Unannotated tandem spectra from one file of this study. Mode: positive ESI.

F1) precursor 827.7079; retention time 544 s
> 91.969 | 5
> 95.085 | 3
> 571.469 | 4
> 827.708 | 100

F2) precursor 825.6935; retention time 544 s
> 825.694 | 100

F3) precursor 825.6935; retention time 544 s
> 91.745 | 5
> 825.694 | 100

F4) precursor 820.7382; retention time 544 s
> 820.738 | 100

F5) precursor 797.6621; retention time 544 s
> 797.662 | 100

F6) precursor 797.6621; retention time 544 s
> 88.630 | 5
> 543.438 | 2
> 797.663 | 100

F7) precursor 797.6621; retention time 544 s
> 88.630 | 5
> 797.662 | 100

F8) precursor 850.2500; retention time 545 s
> 850.250 | 100

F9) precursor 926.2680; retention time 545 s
> 924.269 | 100
> 926.268 | 82

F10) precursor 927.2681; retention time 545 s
> 926.786 | 100

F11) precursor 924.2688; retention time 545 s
> 149.045 | 29
> 225.043 | 57
> 268.979 | 23
> 281.051 | 21
> 283.031 | 22
> 285.010 | 58
> 299.062 | 51
> 355.070 | 100
> 359.029 | 25
> 371.101 | 51
> 429.089 | 52

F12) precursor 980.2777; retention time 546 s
> 980.278 | 100

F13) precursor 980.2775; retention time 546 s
> 149.045 | 20
> 221.084 | 20
> 225.043 | 16
> 239.095 | 17
> 281.051 | 18
> 285.009 | 9
> 299.062 | 41
> 355.070 | 36
> 359.028 | 18
> 415.037 | 10
> 429.089 | 40
> 503.107 | 24
> 980.277 | 100

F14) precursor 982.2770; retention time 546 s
> 980.278 | 100
> 982.277 | 89

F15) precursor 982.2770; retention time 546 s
> 982.277 | 100

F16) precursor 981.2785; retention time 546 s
> 109.032 | 5
> 149.045 | 15
> 221.085 | 14
> 222.085 | 4
> 225.043 | 11
> 239.095 | 12
> 240.096 | 4
> 281.051 | 10
> 282.053 | 4
> 285.010 | 6
> 299.062 | 24
> 300.062 | 10
> 341.019 | 4
> 355.070 | 22
> 356.071 | 11
> 359.028 | 10
> 360.029 | 5
> 415.037 | 5
> 429.089 | 21
> 430.089 | 16
> 503.108 | 13
> 504.108 | 12
> 981.279 | 100

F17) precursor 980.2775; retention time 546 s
> 980.277 | 100

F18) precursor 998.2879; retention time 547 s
> 998.288 | 100

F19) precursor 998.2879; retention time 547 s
> 114.073 | 24
> 149.045 | 31
> 167.055 | 15
> 225.043 | 61
> 266.999 | 21
> 268.978 | 27
> 281.051 | 25
> 283.030 | 26
> 285.010 | 61
> 299.062 | 53
> 355.070 | 100
> 359.028 | 27
> 371.101 | 48
> 429.088 | 52
> 445.120 | 16

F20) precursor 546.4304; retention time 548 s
> 150.055 | 100
> 546.431 | 28

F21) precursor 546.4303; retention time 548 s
> 150.055 | 100
> 546.431 | 29

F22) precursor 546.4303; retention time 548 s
> 150.055 | 100
> 546.430 | 27

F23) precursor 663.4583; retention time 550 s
> 663.457 | 100

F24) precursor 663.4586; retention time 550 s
> 663.459 | 100

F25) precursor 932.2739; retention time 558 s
> 932.267 | 100

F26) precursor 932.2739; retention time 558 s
> 932.265 | 100

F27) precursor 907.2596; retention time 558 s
> 907.267 | 100

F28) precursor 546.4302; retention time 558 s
> 150.055 | 40
> 546.430 | 100

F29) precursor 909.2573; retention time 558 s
> 430.090 | 17
> 431.087 | 18
> 909.257 | 100

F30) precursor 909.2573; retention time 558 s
> 908.778 | 100
> 909.258 | 49
